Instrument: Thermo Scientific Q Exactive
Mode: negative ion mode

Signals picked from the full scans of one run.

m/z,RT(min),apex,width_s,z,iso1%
105.955,12.08,2.9e4,11,-,-
141.070,12.10,1.4e5,3,-,-
156.999,12.10,9.5e4,5,-,-
96.939,12.11,3.1e4,18,-,-
217.108,12.14,3.0e4,13,-,-
141.070,12.17,1.7e5,8,-,-
83.049,12.17,4.3e4,32,-,-
140.964,12.28,1.5e5,4,-,-
141.071,12.30,1.8e5,3,-,-
156.999,12.30,8.5e4,16,-,-
140.963,12.33,1.9e5,9,-,-
83.001,12.33,4.7e4,19,-,-
136.863,12.34,3.4e4,45,-,-
105.955,12.35,3.8e4,13,-,-
180.924,12.38,4.8e4,162,-,-
299.006,12.42,3.8e4,38,-,-
217.108,12.44,3.4e4,24,-,-
141.071,12.47,1.8e5,4,-,-
105.955,12.47,3.7e4,17,-,-
140.963,12.49,2.0e5,3,-,-
156.999,12.49,8.0e4,6,-,-
141.071,12.52,2.1e5,11,-,-
83.049,12.52,4.5e4,18,-,-
97.000,12.52,4.2e4,14,-,-
140.963,12.56,2.1e5,7,-,-
143.916,12.56,1.4e5,44,-,-
314.946,12.56,3.2e4,33,-,-
83.001,12.57,4.4e4,7,-,-
83.050,12.58,3.7e4,7,-,-
203.023,12.60,5.4e4,44,-,-
96.939,12.60,4.3e4,20,-,-
156.999,12.64,9.5e4,11,-,-
181.009,12.64,7.2e4,144,-,-
83.049,12.64,4.1e4,7,-,-
97.000,12.64,4.0e4,9,-,-
155.063,12.64,3.1e4,7,-,-
121.072,12.64,2.9e4,9,-,-
181.947,12.66,3.2e4,175,-,-
282.958,12.67,9.1e4,144,-,-
143.991,12.70,8.2e4,98,-,-
141.071,12.71,2.1e5,9,-,-
156.999,12.73,8.3e4,3,-,-
105.955,12.74,3.4e4,8,-,-
120.987,12.74,3.3e4,10,-,-
136.863,12.74,3.2e4,9,-,-
140.963,12.75,2.0e5,6,-,-
184.098,12.75,7.6e4,15,-,-
154.940,12.75,3.0e4,48,-,-
118.051,12.75,3.0e4,5,-,-
204.971,12.76,7.3e4,103,-,-
141.071,12.77,1.9e5,8,-,-
132.982,12.80,3.3e4,38,-,-
246.981,12.82,6.7e4,120,-,-
96.939,12.83,3.6e4,6,-,-
83.001,12.83,3.5e4,6,-,-
105.955,12.84,4.1e4,7,-,-
140.962,12.84,4.0e4,3,-,-
140.964,12.85,1.6e5,5,-,-
177.040,12.86,5.0e4,22,-,-
97.001,12.86,3.9e4,9,-,-
83.049,12.86,3.4e4,18,-,-
142.996,12.87,3.0e4,96,-,-
103.004,12.88,3.3e5,15,-,-
165.041,12.88,2.9e4,3,-,-
141.070,12.91,1.2e5,4,-,-
98.972,12.91,4.6e4,11,-,-
140.963,12.92,1.5e5,5,-,-
96.939,12.93,5.8e4,7,-,-
240.871,12.94,3.9e4,9,-,-
175.025,12.95,5.8e4,8,-,-
189.040,12.95,4.7e4,11,-,-
141.071,12.97,1.5e5,3,-,-
98.956,12.98,3.0e4,8,-,-
83.001,12.99,3.3e4,6,-,-
140.963,13.00,1.6e5,6,-,-
196.976,13.00,5.2e4,7,-,-
115.004,13.00,4.3e4,34,-,-
171.911,13.00,3.1e4,14,-,-
173.009,13.01,3.5e4,19,-,-
205.035,13.01,3.2e4,13,-,-
190.935,13.01,3.2e4,21,-,-
120.987,13.01,3.1e4,41,-,-
194.030,13.02,4.8e4,21,-,-
158.939,13.03,3.0e5,11,-,-
111.009,13.03,2.7e5,22,1,6
134.895,13.03,2.1e5,12,-,-
160.936,13.03,1.2e5,10,-,-
294.993,13.03,1.2e5,22,-,-
236.953,13.03,8.6e4,12,-,-
196.905,13.03,3.8e4,7,-,-
117.929,13.04,1.3e5,11,-,-
156.999,13.04,1.2e5,19,-,-
505.988,13.04,1.0e5,20,1,12
159.939,13.04,7.1e4,9,-,-
192.911,13.04,7.0e4,9,-,-
115.921,13.04,6.9e4,11,-,-
114.934,13.04,6.3e4,11,-,-
293.997,13.04,3.1e4,21,-,-
174.934,13.04,3.1e4,9,-,-
195.906,13.05,2.2e5,10,-,-
136.892,13.05,6.9e4,11,-,-
272.883,13.05,3.7e4,9,-,-
118.927,13.05,2.9e4,10,-,-
141.071,13.06,1.5e5,15,-,-
140.964,13.06,1.3e5,2,-,-
196.895,13.06,7.5e4,9,-,-
97.000,13.06,7.3e4,9,-,-
155.063,13.06,3.8e4,20,-,-
196.902,13.06,2.9e4,14,-,-
98.974,13.07,4.9e4,43,-,-
132.924,13.07,3.2e4,11,-,-
194.946,13.11,1.3e5,28,-,-
96.939,13.11,7.7e4,6,-,-
176.936,13.11,6.1e4,28,-,-
154.940,13.11,4.1e4,17,-,-
83.001,13.11,3.9e4,17,-,-
216.928,13.13,1.0e5,31,-,-
174.947,13.14,2.2e5,48,-,-
97.000,13.15,7.4e4,3,-,-
159.965,13.17,4.4e4,26,-,-
198.918,13.17,2.9e4,36,-,-
255.197,13.18,4.0e4,2,-,-
156.999,13.20,1.0e5,4,-,-
141.070,13.21,1.4e5,4,-,-
140.964,13.39,1.5e5,9,-,-
96.939,13.39,6.0e4,18,-,-
154.940,13.39,4.0e4,20,-,-
83.001,13.39,3.6e4,20,-,-
97.001,13.40,4.6e4,3,-,-
155.064,13.40,3.4e4,3,-,-
97.000,13.45,5.3e4,14,-,-
115.077,13.46,1.5e5,540,1,7
155.064,13.46,4.1e4,16,-,-
141.071,13.47,1.5e5,11,-,-
129.092,13.48,6.9e4,382,-,-
154.941,13.52,4.0e4,9,-,-
83.001,13.52,3.7e4,9,-,-
185.155,13.56,3.6e4,548,-,-
171.139,13.57,1.1e5,533,-,-
140.963,13.60,1.5e5,5,-,-
96.939,13.61,4.5e4,16,-,-
83.001,13.66,3.5e4,4,-,-
96.939,13.67,4.6e4,4,-,-
154.940,13.67,4.0e4,4,-,-
140.963,13.68,1.5e5,3,-,-
96.939,13.73,4.4e4,6,-,-
101.061,13.74,8.8e4,310,-,-
165.041,13.74,3.0e4,142,-,-
98.974,13.75,3.5e4,9,-,-
141.071,13.80,1.5e5,6,-,-
83.049,13.80,3.6e4,48,-,-
141.071,13.83,1.4e5,4,-,-
140.964,13.84,1.5e5,2,-,-
154.940,13.84,4.1e4,5,-,-
83.001,13.85,3.6e4,5,-,-
141.070,13.87,1.5e5,4,-,-
140.963,13.87,1.3e5,4,-,-
141.071,13.90,1.4e5,5,-,-
97.001,13.92,3.4e4,4,-,-
155.064,13.92,3.2e4,4,-,-
141.070,13.96,1.5e5,12,-,-
199.170,13.99,1.3e5,528,-,-
96.939,14.01,3.0e4,4,-,-
154.941,14.01,3.0e4,4,-,-
154.940,14.06,4.1e4,41,-,-
140.963,14.07,1.5e5,8,-,-
96.939,14.13,3.6e4,15,-,-
143.108,14.14,1.5e5,531,1,11
156.999,14.21,1.3e5,126,-,-
83.001,14.26,3.3e4,15,-,-
141.071,14.29,1.5e5,18,-,-
154.941,14.30,3.6e4,11,-,-
204.971,14.31,5.6e4,123,-,-
140.963,14.35,1.5e5,5,-,-
140.964,14.40,1.5e5,6,-,-
120.987,14.40,2.9e4,54,-,-
141.070,14.43,1.5e5,6,-,-
155.064,14.45,3.6e4,25,-,-
140.963,14.48,1.3e5,3,-,-
140.963,14.53,1.5e5,11,-,-
155.064,14.63,3.5e4,7,-,-
97.001,14.63,3.0e4,7,-,-
83.050,14.63,3.0e4,8,-,-
83.001,14.64,3.8e4,46,-,-
141.071,14.68,1.5e5,6,-,-
155.063,14.69,4.2e4,37,-,-
140.964,14.73,1.5e5,5,-,-
280.957,14.77,4.3e4,137,-,-
155.064,14.84,3.8e4,10,-,-
97.001,14.84,3.1e4,10,-,-
140.963,14.87,1.5e5,3,-,-
141.071,14.97,1.3e5,3,-,-
83.049,14.97,3.3e4,9,-,-
76.970,15.00,1.1e5,166,-,-
141.071,15.01,1.5e5,8,-,-
340.924,15.05,3.3e4,122,-,-
140.964,15.11,1.4e5,11,-,-
141.071,15.12,1.3e5,5,-,-
198.954,15.19,7.4e4,261,-,-
140.963,15.27,1.6e5,17,-,-
